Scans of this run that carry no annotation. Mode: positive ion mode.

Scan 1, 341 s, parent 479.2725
strong (>30%): 371.2104 477.2574 479.2713
medium (5-30%): 95.0569 229.0690 231.1206 325.2044 353.1981 372.2141 476.2457

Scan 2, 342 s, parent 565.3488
strong (>30%): 271.1161 317.1968
medium (5-30%): 272.1195 318.2005 565.3478
weak (<5%): 273.1235 287.1112 289.1270 299.1851 315.1832

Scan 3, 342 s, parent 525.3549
strong (>30%): 105.0420 185.1119 203.1239 231.1204
medium (5-30%): 175.1265 187.1286 204.1274 229.1046 232.1244 277.2011

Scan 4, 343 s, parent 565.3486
strong (>30%): 271.1161
medium (5-30%): 272.1198 317.1969 318.2002 565.3490
weak (<5%): 287.1110 289.1279 299.1849 315.1804 563.3356

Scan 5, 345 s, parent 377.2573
strong (>30%): 377.2549
medium (5-30%): 157.0777 209.1130 235.1315 249.1458 250.1572 335.1795 359.2280 375.2632 375.3004

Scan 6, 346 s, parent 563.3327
strong (>30%): 271.1160 315.1809 563.3322
medium (5-30%): 272.1189 316.1848 317.1946
weak (<5%): 231.1208 287.1101 289.1276 318.1996

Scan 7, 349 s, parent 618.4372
strong (>30%): 448.3003 449.3035
medium (5-30%): 151.0888 280.1771 430.2891 450.3144 451.3195 477.9862 540.0027 558.0142

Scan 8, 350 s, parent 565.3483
strong (>30%): 287.1117
medium (5-30%): 271.1152 288.1154 563.3437 565.3475
weak (<5%): 272.1196 289.1203 301.2005 305.1219 317.1972

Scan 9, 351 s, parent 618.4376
strong (>30%): 450.3157
medium (5-30%): 280.1766 432.3036 433.3080 448.2994 449.3055 451.3185 475.9860 477.9829 540.0017

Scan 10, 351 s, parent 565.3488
strong (>30%): 271.1158 287.1113
medium (5-30%): 272.1192 288.1151 317.1964 318.1990 563.3354 565.3498
weak (<5%): 289.1209 305.1237

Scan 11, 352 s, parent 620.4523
strong (>30%): 450.3153 451.3184
medium (5-30%): 280.1765 432.3045 433.3083 448.3004 452.3262 477.9825 540.0024 558.0129

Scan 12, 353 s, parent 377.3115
strong (>30%): 157.0779 159.0938 377.3112
medium (5-30%): 142.0525 149.1085 158.0815 160.0964 171.0945 197.1119 251.1620

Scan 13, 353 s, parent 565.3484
strong (>30%): 271.1156 287.1116 563.3325
medium (5-30%): 272.1196 288.1157 315.1812 317.1967 318.1995 565.3472
weak (<5%): 319.2115

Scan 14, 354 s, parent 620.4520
strong (>30%): 450.3153 451.3186
medium (5-30%): 432.3040 448.2999 449.3046 452.3236 540.0028
weak (<5%): 276.2181 433.3057 477.9845

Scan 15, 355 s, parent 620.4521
strong (>30%): 450.3156 451.3187
medium (5-30%): 280.1768 432.3046 448.2997 449.3028 452.3238 480.3269 540.0030
weak (<5%): 433.3073

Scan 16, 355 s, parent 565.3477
strong (>30%): 271.1161 287.1112 315.1809 563.3324
medium (5-30%): 272.1192 288.1143 316.1853 317.1964 319.2137 565.3467

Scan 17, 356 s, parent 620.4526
strong (>30%): 450.3157 451.3190
medium (5-30%): 280.1773 432.3050 433.3084
weak (<5%): 262.1651 281.1800 414.2929 452.3242 540.0051

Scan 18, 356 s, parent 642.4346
strong (>30%): 472.2993 642.4341
medium (5-30%): 333.2289 391.2356 473.3032 484.3000 502.3100 639.3872 640.4052
weak (<5%): 474.3058

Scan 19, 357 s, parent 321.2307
strong (>30%): 123.0540 179.1214 265.1652 321.2305
medium (5-30%): 109.0380 119.0587 124.0579 135.0551 137.0720 266.1688

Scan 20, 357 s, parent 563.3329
strong (>30%): 271.1161 315.1812 563.3324
medium (5-30%): 272.1192 287.1115 316.1863 317.1964
weak (<5%): 231.1219 289.1288 318.1996

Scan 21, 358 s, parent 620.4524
strong (>30%): 450.3148 451.3185
medium (5-30%): 280.1767 393.9627 432.3040 448.3002 452.3291 477.9867 540.0033 558.0125

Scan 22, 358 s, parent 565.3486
strong (>30%): 271.1159 565.3469
medium (5-30%): 272.1188 287.1112 289.1265 315.1822 317.1965 318.1978 563.3320
weak (<5%): 319.2094

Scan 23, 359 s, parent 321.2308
strong (>30%): 179.1215
medium (5-30%): 123.0540 180.1262 193.1373 265.1628 321.2304
weak (<5%): 95.0556 109.0348 135.0550 205.1384

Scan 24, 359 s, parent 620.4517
strong (>30%): 450.3153 451.3191
medium (5-30%): 280.1766 432.3047 433.3082 452.3247 540.0034
weak (<5%): 262.1650 448.3001 477.9841

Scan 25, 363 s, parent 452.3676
strong (>30%): 312.2418 452.3657
medium (5-30%): 158.0947 282.2317 284.2465 294.2348 310.2253 313.2456 434.3581 449.2919

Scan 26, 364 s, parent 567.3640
strong (>30%): 287.1117
medium (5-30%): 271.1159 288.1153 317.1962 565.3478 567.3639
weak (<5%): 269.1005 272.1180 289.1230 305.1231

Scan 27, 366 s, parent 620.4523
strong (>30%): 450.3157 451.3195 452.3306
medium (5-30%): 432.3049 434.3193 453.3347 540.0034
weak (<5%): 276.2175 280.1768 433.3087

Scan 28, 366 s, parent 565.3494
strong (>30%): 271.1158 287.1120 565.3512
medium (5-30%): 272.1200 288.1166 315.1829 317.1952 335.2063 563.3364
weak (<5%): 289.1281

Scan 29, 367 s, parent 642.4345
strong (>30%): 472.2989 474.3135 642.4352
medium (5-30%): 473.3059 475.3199 486.3153 487.3170 502.3107 503.3138 504.3235

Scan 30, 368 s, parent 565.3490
strong (>30%): 271.1159 287.1118 565.3484
medium (5-30%): 272.1201 288.1178 289.1268 317.1970 318.2018 383.2119
weak (<5%): 335.2078

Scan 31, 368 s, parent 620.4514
strong (>30%): 450.3150 452.3309 540.0036
medium (5-30%): 271.1156 434.3218 451.3191 453.3365 475.9900 477.9830 558.0148

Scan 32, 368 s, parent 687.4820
strong (>30%): 687.4819
medium (5-30%): 335.2100 684.4485 685.4627
weak (<5%): 336.2118 362.2062 391.2385 392.2480 559.3566 651.4172

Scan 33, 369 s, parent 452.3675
strong (>30%): 449.2978 450.3009
medium (5-30%): 105.0428 142.1340 183.0954 312.2413 406.2989 449.3522 452.3708
weak (<5%): 91.0243

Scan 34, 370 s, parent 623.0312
strong (>30%): 450.3145 452.3311 540.0026 623.0317
medium (5-30%): 271.1158 280.1761 434.3197 453.3345 477.9860 558.0125

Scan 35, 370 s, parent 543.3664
strong (>30%): 231.1203 271.1156
medium (5-30%): 105.0418 185.1104 203.1246 215.1238 232.1233 272.1191
weak (<5%): 133.0770 277.2021

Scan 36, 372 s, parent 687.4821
strong (>30%): 687.4807
medium (5-30%): 335.2080 685.4678
weak (<5%): 336.2128 391.2378 392.2430 547.3594 573.3709 587.3845 684.4548

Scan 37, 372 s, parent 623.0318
strong (>30%): 477.9868 540.0034 623.0311
medium (5-30%): 393.9625 413.9686 450.3147 452.3315 455.9799 475.9894 558.0156

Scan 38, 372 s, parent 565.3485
strong (>30%): 271.1160 565.3477
medium (5-30%): 272.1193 287.1134 289.1245 317.1982
weak (<5%): 288.1148 318.1986 319.2101 383.2067

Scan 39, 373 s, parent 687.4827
strong (>30%): 687.4823
medium (5-30%): 335.2100 685.4667
weak (<5%): 333.1912 336.2109 375.2411 391.2389 547.3610 587.3875 684.4502

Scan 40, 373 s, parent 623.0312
strong (>30%): 271.1163 452.3299 540.0026 623.0328
medium (5-30%): 375.2421 450.3178 455.9841 475.9895 477.9861 558.0127

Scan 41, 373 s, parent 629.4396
strong (>30%): 335.2081 629.4395
medium (5-30%): 317.1967 319.2131 333.1942 336.2108 351.2028 353.2208 626.4149 627.4204

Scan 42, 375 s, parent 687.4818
strong (>30%): 685.4667 687.4819
medium (5-30%): 335.2098 391.2354
weak (<5%): 317.2004 333.1946 373.2276 392.2457 463.2810 684.4540

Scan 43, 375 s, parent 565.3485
strong (>30%): 105.0419 287.1109
medium (5-30%): 122.0694 219.1206 247.1177 269.1022 271.1153 288.1137 315.2184 565.3441

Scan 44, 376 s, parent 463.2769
strong (>30%): 355.2143 463.2763
medium (5-30%): 356.2188
weak (<5%): 131.0202 357.2202 373.2243

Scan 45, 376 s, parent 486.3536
strong (>30%): 149.1090 315.2198
medium (5-30%): 109.0370 147.0923 189.0706 191.0879 219.1936 231.1217 245.1354 316.2232

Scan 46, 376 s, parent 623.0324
strong (>30%): 477.9849 540.0021 623.0317
medium (5-30%): 331.9444 393.9633 450.3160 452.3311 455.9844 475.9917 558.0147

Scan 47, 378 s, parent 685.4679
strong (>30%): 685.4668
medium (5-30%): 353.2229 683.4482
weak (<5%): 327.2166 333.1915 335.2099 337.2627 373.2271 391.2381 409.2496

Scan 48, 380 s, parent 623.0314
strong (>30%): 452.3318 477.9830 540.0034 623.0311
medium (5-30%): 393.9635 434.3173 453.3365 455.9836 475.9873 558.0128

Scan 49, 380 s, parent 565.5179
strong (>30%): 287.1104
medium (5-30%): 201.1084 219.1194 247.1156 248.1209 271.1157 285.0971 288.1153 293.1033 319.2175

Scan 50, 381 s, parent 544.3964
strong (>30%): 231.1206 271.1158
medium (5-30%): 185.1119 203.1238 232.1244 279.2177
weak (<5%): 95.0559 175.1263 204.1264 249.1322

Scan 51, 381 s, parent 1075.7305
strong (>30%): 271.1160 549.3522 550.3559
medium (5-30%): 272.1194 551.3585
weak (<5%): 231.1203 232.1238 249.1321 289.1266 301.2017

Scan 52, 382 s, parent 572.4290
strong (>30%): 231.1204 293.0989
medium (5-30%): 95.0555 185.1118 203.1245 204.1259 232.1230 279.2174 280.2185 294.1022

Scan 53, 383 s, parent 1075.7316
strong (>30%): 271.1158 549.3528 550.3566
medium (5-30%): 231.1208 272.1188 551.3570
weak (<5%): 249.1329 273.1247 289.1260 293.0982

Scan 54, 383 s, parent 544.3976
strong (>30%): 231.1209 271.1155
medium (5-30%): 203.1239 232.1246 279.2191
weak (<5%): 95.0562 175.1262 185.1110 204.1272 249.1329

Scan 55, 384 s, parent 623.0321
strong (>30%): 540.0024 623.0309
medium (5-30%): 331.9397 393.9618 413.9673 455.9795 475.9879 477.9837 541.0048 558.0132

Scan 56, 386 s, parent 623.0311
strong (>30%): 540.0024 623.0312
medium (5-30%): 393.9622 413.9701 415.9671 455.9820 475.9919 477.9860 541.0065 558.0143

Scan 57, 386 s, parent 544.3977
strong (>30%): 271.1160
medium (5-30%): 81.0379 95.0562 137.1063 161.0376 203.1237 231.1210 279.2176 524.3814 542.3839

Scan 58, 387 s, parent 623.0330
strong (>30%): 477.9842 540.0047 623.0314
medium (5-30%): 351.9504 393.9641 415.9662 452.3323 455.9818 475.9878 558.0132

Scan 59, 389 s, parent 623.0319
strong (>30%): 540.0045 623.0309
medium (5-30%): 331.9430 393.9637 413.9706 415.9654 455.9825 475.9907 477.9863 558.0151

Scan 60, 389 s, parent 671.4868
strong (>30%): 671.4848
medium (5-30%): 319.2145 375.2500 668.4620 669.4667
weak (<5%): 105.0405 271.1149 317.1994 669.4066 669.5396

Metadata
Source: Bondarzewia occidentalis
MS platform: impact HD
Extract: methanol
Setting: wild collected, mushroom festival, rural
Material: mushroom fruiting body tissue
Dataset: Mount Pisgah Mushrooms 2019 Samples
